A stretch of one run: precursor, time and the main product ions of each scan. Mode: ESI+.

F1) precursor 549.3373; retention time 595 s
- short (0-8%): 205.087,292.153,308.269,437.218,439.239,536.330
- medium (8-33%): 167.069,185.084,197.080,225.074,251.093,385.314,440.230
- tall (33-100%): 549.340

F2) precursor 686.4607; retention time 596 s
- medium (8-33%): 205.127,325.269,364.261,427.164,445.184,501.243,557.311
- tall (33-100%): 184.075,219.171,279.123,280.124,335.186,547.469,686.458

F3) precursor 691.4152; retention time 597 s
- short (0-8%): 219.177,238.201,280.271,333.167,337.112,365.262,509.453,547.472,548.472,688.486,689.428,689.488
- medium (8-33%): 184.076
- tall (33-100%): 691.417

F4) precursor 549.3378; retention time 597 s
- short (0-8%): 106.070,151.077,167.072,179.068,184.072,197.080,207.064,251.095,269.100,437.217,547.352
- medium (8-33%): 185.080,225.078
- tall (33-100%): 549.340

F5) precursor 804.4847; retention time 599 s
- short (0-8%): 168.078,287.185,377.190,378.194,801.492,801.602,802.544
- medium (8-33%): 185.077,314.173,321.178,489.318,802.478,804.490
- tall (33-100%): 184.074

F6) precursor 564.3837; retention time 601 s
- short (0-8%): 238.070,259.134,269.150,383.162,453.269,485.197
- medium (8-33%): 212.127,240.120,258.134,392.243,482.378,504.376,562.409
- tall (33-100%): 564.388

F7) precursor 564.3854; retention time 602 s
- short (0-8%): 174.073,212.128,280.113,350.187,452.273,492.355,561.522
- medium (8-33%): 218.112,240.128,258.136,370.259,371.266,392.239
- tall (33-100%): 564.387

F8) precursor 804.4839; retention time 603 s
- short (0-8%): 489.318,802.672
- medium (8-33%): 124.998,296.170,297.173,401.286,544.351,551.359,618.535,801.609,802.483,802.573
- tall (33-100%): 184.074,804.484

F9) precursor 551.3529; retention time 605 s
- short (0-8%): 161.062,165.053,177.089,179.072,183.068,207.066,225.076
- medium (8-33%): 139.074,167.071,185.082,377.194,548.388
- tall (33-100%): 549.340,551.354

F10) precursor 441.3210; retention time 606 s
- short (0-8%): 136.045,154.062
- medium (8-33%): 109.065,135.046,141.055,157.049,159.064,182.053,199.061,256.126
- tall (33-100%): 153.057,181.049,255.124,311.186

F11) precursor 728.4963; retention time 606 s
- short (0-8%): 179.126,293.111,337.265,338.105,566.485,725.477
- medium (8-33%): 161.099,337.112,463.302,548.469,672.456,726.510,728.490
- tall (33-100%): 184.074

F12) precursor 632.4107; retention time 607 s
- medium (8-33%): 184.074,205.097,211.099,244.134,251.093,262.144,293.168,308.150,516.327,569.425,572.390,629.409
- tall (33-100%): 630.395,632.411

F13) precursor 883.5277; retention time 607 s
- short (0-8%): 219.210,415.174,551.367,676.351,864.578,879.600,880.547,881.546,881.600
- medium (8-33%): 463.312,549.343,627.531
- tall (33-100%): 184.074,883.532

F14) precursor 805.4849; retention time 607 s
- medium (8-33%): 163.114,164.121,168.078,185.076,415.175,463.309,471.238,527.299,528.313,563.226,637.296,693.373,805.482
- tall (33-100%): 184.074

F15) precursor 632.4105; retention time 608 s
- medium (8-33%): 211.099,248.128,262.145,263.179,264.155,280.158,284.149,293.171,337.112,376.175,569.421,629.426,630.404
- tall (33-100%): 632.412

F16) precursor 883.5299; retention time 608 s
- short (0-8%): 98.984,273.165,305.107,415.180,442.381,464.444,511.198,527.314,551.342,863.549
- medium (8-33%): 184.073,441.377,627.520
- tall (33-100%): 883.532

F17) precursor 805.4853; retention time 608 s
- medium (8-33%): 149.061,163.109,185.077,365.137,415.175,435.238,463.300,464.305,471.236,527.303,528.304,581.237,637.301
- tall (33-100%): 184.074

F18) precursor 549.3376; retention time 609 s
- short (0-8%): 210.045,376.185
- medium (8-33%): 183.065,225.075,266.138,317.172,377.194,437.210,489.311,546.375,546.485,547.380
- tall (33-100%): 165.055,549.340

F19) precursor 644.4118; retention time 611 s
- medium (8-33%): 234.149,246.149,256.135,262.145,274.144,302.141,320.148,472.266,474.285,534.304,584.392,585.394,586.406
- tall (33-100%): 644.412

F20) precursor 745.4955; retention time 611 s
- short (0-8%): 379.220,552.374,663.495,687.492,741.512,743.508
- medium (8-33%): 168.081,185.075,551.370,664.495,685.473,743.573,745.498
- tall (33-100%): 184.074

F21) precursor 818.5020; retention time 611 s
- short (0-8%): 124.999,333.190,390.194
- medium (8-33%): 326.179,332.179,344.188,372.180,696.449,756.468,757.473,758.476
- tall (33-100%): 184.074,816.487,818.504

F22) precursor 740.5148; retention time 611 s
- short (0-8%): 380.168,436.236
- medium (8-33%): 253.076,277.152,316.157,323.112,551.360,663.502,685.481,713.509,714.540,738.533
- tall (33-100%): 184.073,740.521

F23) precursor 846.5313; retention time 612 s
- medium (8-33%): 124.999,347.240,617.343,660.591,672.358,674.384,704.442,735.413,843.533,843.616,844.527,844.650
- tall (33-100%): 184.074,846.533

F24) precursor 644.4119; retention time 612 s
- short (0-8%): 585.396
- medium (8-33%): 234.150,256.133,262.145,274.145,280.154,302.141,320.150,362.157,474.282,534.303,584.392,586.406
- tall (33-100%): 644.414

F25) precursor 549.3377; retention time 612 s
- short (0-8%): 183.067,205.124,222.113,274.900,434.255
- medium (8-33%): 165.054,266.138,293.179,295.187,391.277,406.252,546.376,547.379
- tall (33-100%): 549.340

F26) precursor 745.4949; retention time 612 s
- short (0-8%): 125.000,295.168,379.224,551.368,663.495,664.494,686.476
- medium (8-33%): 168.078,185.075,277.156,685.475,743.569
- tall (33-100%): 184.074,745.496

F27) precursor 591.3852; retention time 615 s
- short (0-8%): 197.017,277.289,279.164,297.098,349.125,353.154,367.135,411.256,480.264,589.270,589.372,589.430
- medium (8-33%): 479.260
- tall (33-100%): 591.387

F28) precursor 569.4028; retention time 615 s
- medium (8-33%): 135.079,161.060,207.067,209.083,223.098,235.060,254.075,271.080,566.376
- tall (33-100%): 163.075,181.050,253.071,309.132,327.148

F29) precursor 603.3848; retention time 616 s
- medium (8-33%): 105.072,184.076,215.106,233.116,319.106,432.235,491.254,493.269,543.359,543.397,544.371,600.412
- tall (33-100%): 601.462,603.386

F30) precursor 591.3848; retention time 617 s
- short (0-8%): 175.117,177.110,189.097,232.169,277.220,349.132,353.161,367.133,406.201,426.285,480.265,481.276
- medium (8-33%): 479.262
- tall (33-100%): 591.386

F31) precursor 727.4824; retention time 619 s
- medium (8-33%): 172.080,232.166,288.163,304.152,324.181,337.118,390.247,477.312,500.295,725.481
- tall (33-100%): 184.076,361.217,388.248,727.483

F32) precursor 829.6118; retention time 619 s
- short (0-8%): 475.338,477.319,478.321,560.384,705.614,721.599,768.624,784.609,812.599,826.551
- medium (8-33%): 184.074,767.613,783.605
- tall (33-100%): 829.614

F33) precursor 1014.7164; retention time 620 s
- short (0-8%): 478.322,500.370,559.382,562.396,564.357,565.368
- medium (8-33%): 477.317,558.378,563.357
- tall (33-100%): 560.392,561.394

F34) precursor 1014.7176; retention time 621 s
- short (0-8%): 236.130,478.324,500.368,559.379,562.399,564.357
- medium (8-33%): 477.319,558.375,561.396,563.356
- tall (33-100%): 560.392

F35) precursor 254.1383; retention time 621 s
- medium (8-33%): 46.945,97.100,163.116,190.121,212.948,223.138,236.125
- tall (33-100%): 252.172,252.241

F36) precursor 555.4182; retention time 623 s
- medium (8-33%): 163.113,179.070,190.124,208.132,234.113,252.123,254.140,366.267,367.269,392.283,514.293
- tall (33-100%): 236.130,391.284,555.412

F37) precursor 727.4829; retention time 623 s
- medium (8-33%): 185.074,288.198,319.189,337.108,343.201,361.210,379.221,389.247,413.262,474.358,477.318
- tall (33-100%): 184.073,388.243,727.484

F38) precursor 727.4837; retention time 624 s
- short (0-8%): 333.170,362.218,414.272
- medium (8-33%): 315.204,316.216,338.107,343.202,361.210,388.246,413.266,477.320
- tall (33-100%): 184.075,337.106,727.486

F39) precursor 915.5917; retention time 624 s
- short (0-8%): 184.071,203.107,253.251,523.293,651.531,789.995,804.478,859.530,860.549,897.590,912.646,915.597
- medium (8-33%): 260.172
- tall (33-100%): 259.170

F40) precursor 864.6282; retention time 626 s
- short (0-8%): 184.074,362.230,365.193,413.266,414.270,473.343,476.357,479.330
- medium (8-33%): 472.338,475.358,478.324
- tall (33-100%): 474.356,477.318

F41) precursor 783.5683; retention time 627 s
- short (0-8%): 184.074,279.155,301.141,393.294,415.273
- medium (8-33%): 392.287,414.271
- tall (33-100%): 391.283,413.267

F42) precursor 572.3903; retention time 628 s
- short (0-8%): 175.111,202.123,220.134,266.139,288.121,317.172,348.142,401.251,460.266,461.268,512.368
- medium (8-33%): 248.129,400.246
- tall (33-100%): 572.393

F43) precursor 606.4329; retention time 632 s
- short (0-8%): 189.129,236.136,304.152,382.180
- medium (8-33%): 190.126,217.122,235.132,258.150,276.159,277.163,322.166,336.180,434.290
- tall (33-100%): 606.436

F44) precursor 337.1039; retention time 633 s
- short (0-8%): 121.111,179.141,212.196,279.091,296.326,320.299,320.330,335.176,335.217,335.258
- medium (8-33%): 256.267,321.316,335.293
- tall (33-100%): 337.105

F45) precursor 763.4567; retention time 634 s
- medium (8-33%): 237.112,247.096,259.097,283.118,305.102,323.112,486.354,759.573,760.583,761.502,761.568
- tall (33-100%): 184.073,760.494,763.461

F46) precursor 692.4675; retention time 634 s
- short (0-8%): 219.064,256.152,285.155,308.151,408.200,690.518
- medium (8-33%): 182.080,211.062,340.207,520.322,580.342,632.449,689.493
- tall (33-100%): 692.469

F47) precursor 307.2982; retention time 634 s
- short (0-8%): 181.157,304.295,305.172,305.242
- medium (8-33%): 305.301
- tall (33-100%): 307.301

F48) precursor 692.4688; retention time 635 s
- short (0-8%): 182.081,184.073,228.088,229.093,238.146,256.153,284.154,386.222,498.346
- medium (8-33%): 520.325,632.447,633.451,689.511
- tall (33-100%): 692.470

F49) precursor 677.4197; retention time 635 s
- short (0-8%): 207.106,239.093,251.091,279.155,303.304,565.301,617.406,619.395
- medium (8-33%): 184.073,235.097,279.089,339.343
- tall (33-100%): 338.342,677.424

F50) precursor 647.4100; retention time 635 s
- short (0-8%): 282.140,308.299,312.325,535.273,588.400
- medium (8-33%): 193.125,217.124,235.135,263.130,281.139,307.300,645.431,645.471
- tall (33-100%): 647.412

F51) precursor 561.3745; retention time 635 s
- short (0-8%): 164.144,184.072,223.206,345.329,449.250,542.497,558.422,558.652,559.364,559.398,559.467,559.534
- medium (8-33%): 237.112
- tall (33-100%): 561.375

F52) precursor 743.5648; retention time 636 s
- medium (8-33%): 125.002,260.124,272.162,277.153,439.251,491.358,551.376,663.490,664.492,685.476,686.474,741.511
- tall (33-100%): 184.074,743.563

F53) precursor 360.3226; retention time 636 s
- short (0-8%): 184.075,226.162,267.278,341.304
- tall (33-100%): 360.324

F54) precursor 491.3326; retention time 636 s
- short (0-8%): 154.120,361.306,379.208,380.205,438.064,488.335,489.366,489.380
- tall (33-100%): 491.334

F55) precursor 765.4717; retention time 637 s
- medium (8-33%): 125.003,213.092,237.112,247.101,265.106,283.116,284.127,305.098,323.114,761.499,763.627
- tall (33-100%): 184.075,763.459,765.475

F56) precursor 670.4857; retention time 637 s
- short (0-8%): 153.124,163.146,279.087,321.317,459.323,512.358,595.412,596.422,667.442,668.493,670.481
- medium (8-33%): 303.306,610.470
- tall (33-100%): 338.342

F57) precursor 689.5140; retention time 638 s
- short (0-8%): 129.994,182.080,306.197,437.236,452.340,660.488
- medium (8-33%): 184.075,284.153,450.277,580.341,632.446,686.462,687.483
- tall (33-100%): 689.518

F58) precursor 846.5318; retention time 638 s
- medium (8-33%): 122.094,185.078,261.117,293.171,309.138,318.167,331.116,364.179,421.248,786.531,843.528
- tall (33-100%): 184.075,844.537,846.527

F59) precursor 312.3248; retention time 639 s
- short (0-8%): 149.059,149.136,191.111,255.119,256.125,296.224
- medium (8-33%): 153.055,209.119,237.115
- tall (33-100%): 312.325

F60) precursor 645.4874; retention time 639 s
- short (0-8%): 193.124,333.166,432.320,450.336,484.409,589.411,611.438,642.388,642.537,643.446
- medium (8-33%): 307.303,308.304,312.326
- tall (33-100%): 645.488

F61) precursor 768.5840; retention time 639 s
- short (0-8%): 124.997,221.123,284.123,502.289,582.488
- medium (8-33%): 185.079,265.107,764.461,765.469,765.545,766.480,766.551,768.585
- tall (33-100%): 184.073

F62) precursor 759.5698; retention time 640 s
- short (0-8%): 104.109,237.114,293.174,323.113,337.102,360.144
- medium (8-33%): 185.081,320.151,535.328,647.448,648.455,757.497
- tall (33-100%): 184.072,759.573

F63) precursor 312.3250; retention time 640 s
- short (0-8%): 143.084,209.114,210.123,251.243,309.717,310.291
- medium (8-33%): 149.065,171.116,191.105,237.120,255.132
- tall (33-100%): 312.326

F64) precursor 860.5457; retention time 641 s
- medium (8-33%): 184.073,303.122,321.133,322.135,332.187,354.165,360.181,378.190,379.203,798.509,800.531,801.541
- tall (33-100%): 858.532,860.550

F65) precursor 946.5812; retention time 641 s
- medium (8-33%): 184.075,386.200,404.204,444.194,482.271,631.418,633.424,826.549,884.563,886.577,887.584,942.608
- tall (33-100%): 944.573,946.588

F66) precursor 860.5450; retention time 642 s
- medium (8-33%): 184.073,286.178,314.178,321.132,332.186,360.182,378.191,418.183,798.509,799.517,800.523,801.527
- tall (33-100%): 858.531,860.547

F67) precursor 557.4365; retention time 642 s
- short (0-8%): 129.997,149.066,194.063,226.254,284.303,399.311,400.321,419.790,519.288,554.490
- medium (8-33%): 537.534,554.548,555.551
- tall (33-100%): 557.438

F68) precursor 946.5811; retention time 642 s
- medium (8-33%): 340.192,358.200,368.188,386.188,398.191,404.210,422.214,500.261,886.557,887.557,942.703,944.699
- tall (33-100%): 944.572,946.584

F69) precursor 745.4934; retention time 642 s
- short (0-8%): 175.133,195.001,279.204,283.109,375.185,743.443
- medium (8-33%): 313.282,320.252,663.505,685.478,742.545,743.566
- tall (33-100%): 184.074,745.500

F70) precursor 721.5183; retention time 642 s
- short (0-8%): 145.106,185.077,257.223,325.272,495.226,495.260,663.448,718.490,718.546
- medium (8-33%): 184.072,659.439,718.444,719.469
- tall (33-100%): 721.523

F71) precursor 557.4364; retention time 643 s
- short (0-8%): 157.107,269.265,270.277,284.293,300.289,343.266,514.906,537.534,554.282,554.554,554.873,555.365,555.550
- tall (33-100%): 557.438

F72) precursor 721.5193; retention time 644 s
- short (0-8%): 311.260,325.273,351.107,552.327,685.430,717.511,717.530,718.452,718.544
- medium (8-33%): 184.073,546.481,547.328,719.470
- tall (33-100%): 721.521

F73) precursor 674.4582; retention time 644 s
- medium (8-33%): 204.134,205.087,221.081,233.084,237.074,239.092,279.086,294.131,477.316,617.396,671.495,672.549
- tall (33-100%): 335.218,674.460

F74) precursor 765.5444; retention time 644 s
- medium (8-33%): 189.089,201.091,247.098,265.111,283.117,580.386,623.506,624.509,705.543,761.494,761.590,763.468
- tall (33-100%): 184.074,765.549

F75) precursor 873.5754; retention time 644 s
- medium (8-33%): 184.076,217.106,303.171,332.152,349.177,465.262,507.252,593.400,791.579,814.555,817.530,871.581
- tall (33-100%): 813.561,873.582

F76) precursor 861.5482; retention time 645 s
- medium (8-33%): 416.179,472.240,675.350,694.365,731.416,750.430,861.553
- tall (33-100%): 415.175,471.238,527.302,528.303,637.302,693.364,749.425

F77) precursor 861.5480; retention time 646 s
- medium (8-33%): 163.112,416.180,472.242,528.302,637.300,675.350,694.366,750.427,861.554
- tall (33-100%): 415.176,471.238,527.302,693.363,749.428

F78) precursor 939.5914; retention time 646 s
- short (0-8%): 219.175,415.173,416.178,471.237,472.242,527.294,528.303,529.303,563.228,640.432,750.427,935.637,936.646
- tall (33-100%): 939.596

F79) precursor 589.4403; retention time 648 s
- short (0-8%): 149.060,151.044,186.084,193.049,195.065,211.060,294.137,399.276,419.239,421.251,479.262,531.362
- medium (8-33%): 213.075
- tall (33-100%): 589.444

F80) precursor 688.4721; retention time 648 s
- short (0-8%): 520.294
- medium (8-33%): 205.087,223.098,233.081,252.095,269.103,325.165,519.293,576.350,579.313,631.416,686.458
- tall (33-100%): 251.092,688.475

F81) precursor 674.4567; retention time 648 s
- short (0-8%): 253.097,535.469
- medium (8-33%): 151.071,184.069,208.136,293.173,294.131,335.217,391.283,421.259,477.320,672.454,672.542
- tall (33-100%): 674.460

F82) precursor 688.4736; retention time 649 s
- medium (8-33%): 187.076,223.097,233.081,252.095,325.165,407.169,519.291,576.351,631.417,686.461
- tall (33-100%): 205.087,251.092,269.102,688.475

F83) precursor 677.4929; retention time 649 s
- short (0-8%): 147.118,149.095,239.091,250.145,261.120,293.171,294.135,335.218,421.260,591.396,674.550
- medium (8-33%): 674.458,675.464
- tall (33-100%): 677.495

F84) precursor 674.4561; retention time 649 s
- medium (8-33%): 151.073,165.088,166.094,250.145,251.096,253.099,293.172,294.133,335.217,421.253,477.318,671.468,672.547
- tall (33-100%): 674.457

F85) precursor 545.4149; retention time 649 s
- short (0-8%): 111.043,112.053,142.063,213.125,265.168,293.136,333.170,361.199,415.259,419.280,543.283,543.393,543.454
- tall (33-100%): 545.416

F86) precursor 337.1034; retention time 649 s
- short (0-8%): 221.122,310.726,319.274,335.196
- medium (8-33%): 256.262,293.170
- tall (33-100%): 337.105

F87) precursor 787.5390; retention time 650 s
- medium (8-33%): 122.095,193.135,311.116,351.105,371.124,435.277,675.407,705.544,706.532,727.517,785.512,785.584
- tall (33-100%): 184.073,787.547

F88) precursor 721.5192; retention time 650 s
- short (0-8%): 325.289,335.210,466.295,495.218,497.217,549.346,551.287,589.352,718.453
- medium (8-33%): 184.077,607.344,608.356
- tall (33-100%): 719.468,721.522

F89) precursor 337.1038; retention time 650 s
- short (0-8%): 121.100,150.071,303.302,317.283,320.298,321.311,334.313,335.176,335.213,335.303
- tall (33-100%): 337.104

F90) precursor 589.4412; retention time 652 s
- short (0-8%): 127.036,156.077,165.054,186.085,211.060,294.134,335.219,337.165,377.204,419.239,420.263,463.307,479.265
- tall (33-100%): 589.444

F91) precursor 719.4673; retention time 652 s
- short (0-8%): 247.205,325.278,437.209,495.218,549.334,589.337,630.468,646.402,715.510,717.567
- medium (8-33%): 184.072,607.344,608.351
- tall (33-100%): 719.470

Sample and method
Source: Tunicata
Acquired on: Bruker Maxis qTOF
Study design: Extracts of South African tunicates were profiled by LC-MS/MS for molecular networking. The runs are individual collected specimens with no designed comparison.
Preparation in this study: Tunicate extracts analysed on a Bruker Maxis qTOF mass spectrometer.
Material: tunicate extract
Method: Bruker Maxis qTOF
Setting: South Africa marine collection
Title: South African Tunicate Collection
Keywords: Tunicates
